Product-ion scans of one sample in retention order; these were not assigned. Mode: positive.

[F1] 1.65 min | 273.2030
210.1654,95|185.0821,50|172.9907,49|159.0908,135|143.0644,72|142.0617,999|130.0604,217|128.0444,210|114.0639,226|113.0837,60|106.0429,52|98.0667,909|96.0512,194|95.0207,56|84.0499,593|70.0313,59.

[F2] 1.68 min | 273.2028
273.2015,46|271.1389,42|269.1151,53|220.0569,129|217.0175,40|164.9655,43|160.0960,46|159.0905,113|143.0674,63|142.0615,999|130.0599,329|128.0454,272|114.0641,384|99.0715,48|98.0667,596|96.0520,130|95.0221,63|85.0537,58|84.0496,681|82.0334,94.

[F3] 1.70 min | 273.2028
269.1118,115|220.0586,158|210.1726,52|191.0030,61|188.0492,125|169.0309,46|159.0890,226|147.0583,49|142.0615,894|130.0610,303|128.0448,175|125.9984,45|114.0633,216|113.0803,83|105.0416,65|98.0669,566|96.0526,160|88.0826,50|86.0684,58|85.0549,48|84.0500,999|82.0337,49.

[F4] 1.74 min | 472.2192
428.2233,100|413.1838,86|412.1870,144|370.1898,137|369.1929,259|368.1914,857|353.1093,44|325.1111,51|311.1159,56|310.1137,278|309.1161,999|304.1471,31|291.1013,159|243.1232,34|227.0814,40|185.0803,45|169.0208,36|141.0455,30|129.0745,62|127.0058,35|124.9938,35.

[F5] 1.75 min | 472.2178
428.2196,21|413.1870,94|412.1830,219|370.1855,34|369.1943,269|368.1899,812|353.1095,72|337.1881,22|325.1073,80|311.1131,69|310.1158,209|309.1137,999|292.1035,27|291.1032,126|243.1193,22|185.0752,22|127.0033,28|124.9924,32.

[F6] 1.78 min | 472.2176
413.1836,94|412.1826,157|370.1882,37|369.1916,142|368.1905,680|325.1098,45|311.1134,52|310.1169,181|309.1147,999|292.1085,25|291.1045,113|243.1160,27|127.0055,53|124.9915,28.

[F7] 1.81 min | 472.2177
428.2235,34|413.1852,53|412.1826,231|370.1843,30|369.1942,159|368.1900,771|353.1060,28|335.1015,32|325.1115,33|311.1132,93|310.1177,241|309.1153,999|291.1017,109|228.1014,26|169.0207,27|127.0064,55|124.9897,27.

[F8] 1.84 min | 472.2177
428.2241,54|412.1773,217|369.1920,187|368.1911,837|353.1092,54|337.1997,59|325.1127,87|311.1190,51|310.1158,229|309.1151,999|291.1020,219|185.0767,62|124.9880,47.

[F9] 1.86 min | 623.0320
623.0318,999|558.0141,255|541.0049,79|540.0032,834|478.9754,42|477.9844,293|475.9905,200|457.9750,57|455.9810,133|415.9653,111|413.9695,143|395.9607,40|393.9622,216|353.9439,46|351.9497,98|331.9444,97|290.9137,52|289.9295,65|269.9240,41|267.9251,39.

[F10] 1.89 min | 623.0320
623.0330,999|558.0154,335|541.0072,90|540.0034,951|477.9850,336|475.9895,176|457.9753,48|455.9810,193|415.9666,113|413.9678,116|395.9581,50|393.9623,228|373.9539,42|353.9451,40|351.9499,80|331.9431,114|289.9299,77|269.9211,40|125.9656,41.

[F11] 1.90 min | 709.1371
705.9843,22|624.0380,33|623.0327,146|622.0276,999|540.0103,33|88.0809,100.

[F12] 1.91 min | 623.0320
623.0326,999|558.0157,269|541.0073,92|540.0035,937|477.9857,312|475.9893,196|455.9815,173|415.9654,112|413.9690,135|393.9618,191|351.9490,60|331.9427,75|329.9472,51|289.9308,70|269.9222,55|125.9649,43.

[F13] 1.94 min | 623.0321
623.0323,999|559.0158,45|558.0145,272|541.0042,94|540.0034,904|477.9844,363|475.9898,183|457.9808,52|455.9812,168|415.9655,124|413.9701,137|393.9628,208|353.9433,59|351.9484,71|331.9427,87|289.9286,51|269.9217,45.

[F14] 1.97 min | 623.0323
623.0317,943|558.0146,300|541.0097,95|540.0034,999|477.9840,411|475.9890,199|457.9802,78|455.9821,206|415.9673,117|413.9684,136|395.9576,44|393.9626,230|373.9529,62|353.9474,50|351.9480,73|331.9440,109|311.9380,46|291.9245,46|289.9293,80|125.9648,44.

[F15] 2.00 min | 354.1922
276.1656,35|258.0746,38|183.0759,104|182.0718,999|178.0514,59|166.0389,175|155.0860,37|141.0636,66|138.0709,40|137.0629,37|136.0618,866|132.0480,41|125.9975,46|123.0534,142|121.0380,44|120.0310,85|119.0312,100|110.0425,75|105.0407,37|95.0557,213|95.0241,44|81.0376,50.

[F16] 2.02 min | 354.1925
322.1611,35|277.1588,34|276.1548,44|261.1458,37|183.0745,74|182.0711,792|178.0516,46|166.0387,273|155.0839,39|141.0677,58|137.0648,68|137.0468,36|136.0616,999|123.0530,155|121.0486,32|120.0299,122|119.0333,69|109.0472,54|97.0370,33|95.0558,240|95.0303,32|79.0213,31.

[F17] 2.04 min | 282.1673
282.1673,161|238.1715,22|237.1614,84|236.1587,999|221.1470,89|218.1482,28|209.1459,53|165.0816,28|133.0712,20|122.0449,27|110.0437,134|95.0310,24|71.0528,32.

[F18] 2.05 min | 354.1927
322.1635,88|278.1696,70|241.1341,32|209.1085,39|183.0727,63|182.0710,916|167.0402,39|166.0392,182|155.0828,49|150.0760,48|141.0655,81|137.0648,63|136.0614,999|123.0532,144|121.0493,73|120.0278,97|119.0331,72|110.0447,29|108.0419,29|95.0561,281|95.0306,48|81.0379,70.

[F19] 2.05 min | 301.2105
301.2086,199|249.0841,44|241.0774,120|233.0523,103|215.0386,103|197.0548,55|175.0972,339|174.0422,46|170.0747,86|158.0685,205|145.0770,68|143.1035,135|141.0431,47|130.0713,377|128.0450,999|116.0436,82|114.0756,159|100.0475,413|97.0469,110|84.0497,233|72.0483,103|70.0325,118.

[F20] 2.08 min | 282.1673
282.1673,105|238.1719,22|237.1604,123|236.1587,999|221.1466,77|218.1461,20|209.1459,56|165.0790,47|127.0852,31|122.0451,24|110.0435,119|99.0517,20|95.0313,24.

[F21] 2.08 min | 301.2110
301.2089,161|246.0560,50|233.0532,61|215.0413,116|197.0502,56|197.0265,77|196.1526,63|185.0762,55|175.0969,238|158.0693,273|155.0387,53|130.0725,344|129.0490,85|128.0445,999|116.0412,50|114.0763,111|100.0464,271|97.0471,62|86.0668,59|84.0493,195|72.0466,54|70.0323,141.

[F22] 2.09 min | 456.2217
413.2320,51|412.2283,378|395.2043,81|353.1562,37|342.1942,44|336.1328,64|324.1523,39|296.1859,65|267.1004,64|230.0803,42|227.1265,43|208.0549,39|187.0881,50|186.0851,366|185.1143,40|184.1123,127|166.1018,44|149.0733,33|143.0043,36|129.0037,42|128.0074,46|127.0062,999.

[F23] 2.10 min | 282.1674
282.1669,97|237.1606,108|236.1587,999|221.1468,72|209.1457,48|165.0799,50|127.0856,34|110.0433,114|99.0513,38|95.0309,25.

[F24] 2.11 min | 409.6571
370.2125,77|367.1830,74|366.6638,215|366.1650,535|365.6649,999|344.1270,94|337.1987,92|337.1300,97|336.1262,707|323.1892,82|313.1226,218|311.1307,253|291.1147,70|289.0984,64|236.0671,153|186.0826,230|185.0772,774|162.0174,71|154.1088,145|127.0062,210|125.9989,121|95.0301,190.

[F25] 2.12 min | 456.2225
414.2328,72|413.2355,153|412.2307,521|396.1991,41|395.2017,170|369.2218,53|336.1259,93|326.1779,51|267.1003,103|187.0865,55|186.0864,663|184.1149,206|184.0670,63|166.1010,101|158.0940,71|156.0538,74|153.0238,52|149.0723,73|143.0039,81|129.0021,45|128.0088,68|127.0061,999.

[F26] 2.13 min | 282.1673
282.1670,88|237.1605,107|236.1587,999|221.1464,69|218.1474,22|209.1454,45|165.0800,47|127.0860,36|110.0435,131|99.0515,28.

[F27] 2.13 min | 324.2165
266.1429,86|265.1387,665|249.1344,28|248.1307,144|247.1273,999|238.1460,84|237.1433,528|221.1488,78|219.1317,169|211.1256,272|203.1357,145|195.1312,68|193.1134,29|177.0455,74|149.0465,91|139.0257,83|127.0854,120|121.0124,162|111.0266,27|109.0734,27|99.0511,47|71.0529,34.

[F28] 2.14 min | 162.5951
154.1106,176|123.0664,43|121.0480,25|111.0257,55|107.0324,267|106.0389,20|105.0417,57|95.0307,999.

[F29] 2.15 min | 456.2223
414.2188,53|413.2316,116|412.2290,408|410.2202,32|395.2021,94|352.1360,32|337.1943,31|336.1257,70|236.1597,31|227.1222,55|187.0855,52|186.0855,630|185.0780,36|184.1127,202|184.0698,254|156.0521,40|149.0721,43|140.0436,39|129.0007,30|128.0102,72|127.0061,999|116.0415,47.

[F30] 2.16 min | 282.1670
282.1666,106|237.1604,145|236.1589,999|221.1465,76|218.1473,25|209.1458,42|165.0786,43|127.0860,35|122.0454,25|110.0429,146|99.0515,33|95.0308,24.

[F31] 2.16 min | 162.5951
154.1092,202|123.0652,46|111.0255,29|108.0352,25|107.0313,262|96.0339,38|95.0311,999|68.0163,53.

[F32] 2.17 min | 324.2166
324.2135,28|266.1436,74|265.1393,562|249.1339,35|248.1300,133|247.1278,999|238.1462,53|237.1428,517|221.1466,99|219.1295,124|211.1247,200|203.1347,117|185.0804,26|177.0435,83|149.0489,121|139.0249,107|127.0863,164|127.0070,26|121.0133,167|109.0722,41|99.0523,30|81.0141,29.

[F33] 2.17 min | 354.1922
278.1674,49|277.1807,57|276.1520,53|270.0533,50|236.1591,193|185.0764,91|182.0725,946|166.0382,351|159.0781,94|155.0799,46|148.0595,51|148.0282,49|141.0653,130|137.0640,134|136.0616,999|123.0542,66|121.0488,64|120.0303,152|119.0327,64|110.0469,59|109.0486,58|95.0554,245.

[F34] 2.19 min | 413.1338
368.2072,34|282.0898,38|281.0848,343|236.1584,34|185.0760,29|163.0209,65|162.0187,805|156.0527,95|137.0382,112|136.0365,999|127.0061,28|120.0384,27|119.0079,23|111.0476,21|110.0437,109|102.0270,22.

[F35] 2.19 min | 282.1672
282.1659,100|237.1634,94|236.1582,999|221.1462,92|218.1473,24|185.0804,37|165.0779,31|136.0357,35|127.0072,22|110.0433,105|109.0750,21|105.0405,23|95.0302,40.

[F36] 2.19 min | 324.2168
265.1396,570|248.1302,136|247.1273,999|237.1430,692|221.1498,104|219.1292,58|212.1305,47|211.1251,151|203.1317,153|193.1156,78|185.0768,76|177.0461,66|170.0638,52|139.0239,82|130.0354,50|129.0802,60|127.0036,58|125.9992,73|121.0122,194|99.0489,75|93.0144,52|84.9274,55.

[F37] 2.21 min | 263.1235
207.0455,69|175.0638,114|166.0373,36|158.0387,47|157.0543,86|143.0543,33|134.0356,37|130.9770,71|125.9976,38|121.0570,72|120.0543,999|116.0444,170|109.0362,36|103.0257,70|95.0312,49|94.0359,33|84.9974,331|84.0503,36|80.0163,34|79.0229,33|77.0063,39.

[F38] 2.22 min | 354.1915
322.1610,95|278.1735,113|276.1532,130|186.0890,103|185.0783,99|182.0706,741|180.0930,81|167.0442,75|166.0378,547|164.0511,87|156.0546,109|141.0689,181|137.0661,78|136.0620,999|127.0085,104|123.0565,171|120.0283,191|109.0481,107|95.0559,180|95.0305,71|84.0501,82|70.0335,68.

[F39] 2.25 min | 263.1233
249.1463,45|198.1040,32|185.0760,55|175.0653,31|172.0168,35|165.0259,46|164.0225,71|163.0132,36|159.0700,30|141.0228,30|132.0445,31|127.0051,34|121.0570,82|120.0538,999|120.0312,81|116.0429,293|108.0274,52|105.0039,31|103.0235,93|93.0130,50|84.9973,105|70.0322,36.

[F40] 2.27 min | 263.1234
170.0537,37|162.0364,27|125.9988,39|121.0573,96|120.0536,999|119.0460,36|116.0437,266|105.0431,44|105.0072,27|103.0244,95|98.9597,28|98.9448,28|95.0581,24|94.0431,29|93.0383,43|91.0253,34|85.0042,25|70.0323,105|69.0356,26.

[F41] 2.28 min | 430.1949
428.2573,60|388.1937,61|387.2078,94|386.2030,315|368.1912,97|328.1290,213|327.1249,999|311.1547,69|310.1176,161|309.1132,714|291.1021,144|280.1122,79|185.0782,230|162.0005,78|154.0330,68|140.0426,178|129.0759,141|127.0050,249|125.9986,106|124.9910,61|110.0433,78|86.0665,79.

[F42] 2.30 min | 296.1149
286.0512,115|273.1106,251|264.1044,344|251.1142,150|242.1076,568|229.0698,154|228.1096,585|218.0510,115|218.0084,100|198.1045,165|195.0475,772|186.0837,345|185.0773,999|173.0499,282|163.0393,113|162.0316,182|161.0243,781|154.1102,243|139.0260,103|127.0059,261|125.9978,126|95.0308,117.

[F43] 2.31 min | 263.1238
237.1431,27|221.1458,37|216.0937,22|158.0592,27|158.0380,52|131.0215,28|121.0574,70|120.0540,999|116.0433,213|110.0406,21|105.0408,32|103.0251,175|98.9457,22|93.0411,56|91.0247,27|70.0326,28.

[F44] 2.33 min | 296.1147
294.1575,182|286.0521,118|273.1090,148|264.1042,407|251.1137,123|242.1075,457|229.0687,238|228.1092,421|218.0087,113|208.1157,153|198.1039,150|195.0475,802|186.0842,405|185.0782,999|173.0508,271|163.0394,152|162.0315,225|161.0248,940|154.1110,260|127.0055,206|125.9979,249|95.0312,121.

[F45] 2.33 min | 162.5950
139.0251,805|133.0526,35|127.0857,39|122.0150,45|121.0127,999|107.0321,46|103.0262,53|97.0101,431|95.0311,232|93.0155,354|85.0093,46.

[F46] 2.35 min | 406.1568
331.1215,90|260.0952,42|259.0953,268|233.0421,73|187.0326,32|179.0270,209|174.0730,189|161.9990,305|157.0448,31|156.0609,51|143.9877,57|142.0079,31|133.0231,47|132.0299,78|131.0268,999|130.0242,79|129.0407,58|115.9894,56|99.0511,146|88.9752,24|84.0135,54|75.9894,81.

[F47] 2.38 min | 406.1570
331.1188,53|260.0964,44|259.0952,216|233.0427,95|187.0339,44|185.0755,75|179.0280,221|175.0777,36|174.0722,173|161.9995,320|159.0616,65|156.0579,37|143.9867,107|132.0306,70|131.0265,999|130.0239,86|129.0396,86|127.0071,42|110.0436,41|99.0511,104|84.0136,115|75.9896,113.

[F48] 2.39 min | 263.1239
131.0232,39|127.0033,37|121.0564,52|120.0539,999|116.0432,237|103.0248,116|93.0394,37|70.0325,58.

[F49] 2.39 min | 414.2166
414.2152,999|370.2212,56|369.2086,92|368.2102,236|223.1218,28|191.0858,104|186.0817,44|185.0755,112|173.0744,46|163.0897,47|157.0562,54|156.0538,744|155.0604,31|149.0726,36|145.0769,76|127.0061,60|112.0579,35|111.0297,31|110.0433,758|95.0312,49|86.0642,33|70.0325,34.

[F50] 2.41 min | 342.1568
291.1220,48|228.0431,76|220.0404,47|210.0335,173|199.1066,48|186.0826,142|185.0760,180|184.0690,66|171.1370,52|170.1320,999|162.0344,52|155.0571,47|154.0004,104|129.0731,55|128.0078,64|127.0849,53|127.0065,62|125.9998,77|120.0540,79|116.0444,59|110.0421,102|84.0503,61.

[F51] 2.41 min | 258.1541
258.1555,105|199.0773,108|185.0770,89|180.0517,26|170.0583,33|169.0488,27|154.0211,24|146.0340,25|144.0763,95|138.0691,32|127.0043,41|125.9984,37|124.9883,41|121.0119,26|110.0436,39|99.9920,36|97.0355,77|95.0572,34|95.0306,42|94.0351,24|86.0040,24|84.9976,999.

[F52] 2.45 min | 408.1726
366.1648,170|365.6647,149|336.1270,86|323.1848,79|316.1412,167|313.1215,77|298.1264,68|267.0981,54|241.0985,100|230.1218,148|212.1087,55|187.0818,60|186.0844,664|185.0774,999|175.0391,57|164.0854,76|162.0312,59|161.9980,206|159.0625,61|127.0059,497|125.9990,115|95.0297,54.

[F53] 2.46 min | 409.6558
366.6661,135|366.1648,378|365.6641,999|337.1261,87|336.1264,300|323.1834,137|316.1445,122|314.1287,76|313.1219,85|289.1009,53|258.0945,56|250.1062,77|241.1000,55|236.0674,59|230.1206,62|186.0840,541|185.0774,639|161.9980,75|127.0063,406|125.9985,144|110.0438,64|95.0304,208.

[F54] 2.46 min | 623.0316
623.0316,999|558.0148,285|541.0085,78|540.0033,854|477.9850,298|475.9875,165|455.9815,186|415.9632,107|413.9687,99|393.9605,145|351.9490,84|331.9419,82|289.9312,59|269.9211,41.

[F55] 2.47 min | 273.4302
257.0617,70|235.0582,100|232.0269,84|218.0089,206|217.0003,95|206.0522,216|198.1039,125|192.9984,150|186.0832,223|185.0776,999|173.0502,160|170.0524,183|165.0351,408|162.0309,84|161.0259,162|139.0229,173|127.0052,376|125.9982,424|124.9902,74|121.0134,181|98.9837,88|95.0308,133.

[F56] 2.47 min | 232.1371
189.0800,34|186.1292,23|160.0508,21|145.0446,29|127.0054,59|119.0252,33|118.0228,999|90.0248,440|88.0095,128|72.0115,332|60.0114,22.

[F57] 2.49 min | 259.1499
200.1071,63|196.1129,198|185.0778,80|172.1110,72|154.0990,165|153.0676,45|145.0365,999|128.0078,714|127.0849,290|127.0065,61|120.0532,153|117.0387,121|112.0844,407|100.0100,607|99.0518,110|99.0263,237|98.9792,72|87.0244,61|85.9928,599|84.9968,53|84.0131,113|71.0517,45.

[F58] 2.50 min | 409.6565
370.2064,56|367.1690,49|366.6638,137|366.1659,440|365.6645,999|345.1245,46|344.1228,60|337.1249,71|336.1270,369|318.0230,97|314.1268,42|313.1224,149|289.0982,67|286.0500,50|258.0941,56|236.0683,127|186.0854,289|185.0777,588|154.1092,56|127.0061,260|125.9981,82|95.0303,157.

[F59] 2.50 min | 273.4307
235.0588,109|229.0695,118|220.0210,99|219.0141,87|218.0084,204|198.1041,196|192.9992,131|186.0836,280|186.0372,79|185.0783,999|173.0511,83|170.9987,79|170.0522,217|165.0344,275|161.0242,306|154.1103,83|139.0255,242|127.0057,379|125.9983,491|124.9904,120|121.0144,110|95.0314,99.

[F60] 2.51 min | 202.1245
185.0308,59|161.0836,78|150.0425,54|145.0531,169|105.0425,66|105.0183,47|98.0695,70|93.0145,46|91.0242,54|88.0092,999|86.0642,47|70.0312,49|60.0112,46.

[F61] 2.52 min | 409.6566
370.2078,890|367.6733,113|367.1735,126|366.6703,462|366.1631,299|365.6637,580|361.1573,115|336.1236,229|311.1302,715|269.1209,132|215.1195,165|186.0846,683|185.0773,981|145.0198,170|129.0763,142|127.0063,999|125.9968,137|116.0422,206|110.0433,130|86.0668,177|84.0504,159|84.0122,112.

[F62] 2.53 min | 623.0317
623.0309,999|558.0159,274|541.0059,77|540.0033,863|477.9846,387|475.9883,164|457.9783,56|455.9812,182|415.9648,121|413.9684,126|393.9626,185|353.9456,47|351.9498,70|331.9425,120|291.9250,43|289.9292,48.

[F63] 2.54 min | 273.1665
227.1566,20|210.1295,41|182.1337,23|159.0533,161|142.0252,625|131.0278,40|130.0242,764|127.0852,30|127.0063,25|125.9978,20|115.0302,37|114.0276,999|113.0436,86|102.0262,26|96.0144,90|85.0171,21|84.9977,28|84.0138,363|68.0162,70.

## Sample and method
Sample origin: Lepiota clypeolaria
Instrument: impact HD
Material: mushroom fruiting body tissue
Extract: methanol
Setting: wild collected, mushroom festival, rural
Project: Mount Pisgah Mushrooms 2019 Samples
Keywords: Mushrooms, Mount Pisgah
MassIVE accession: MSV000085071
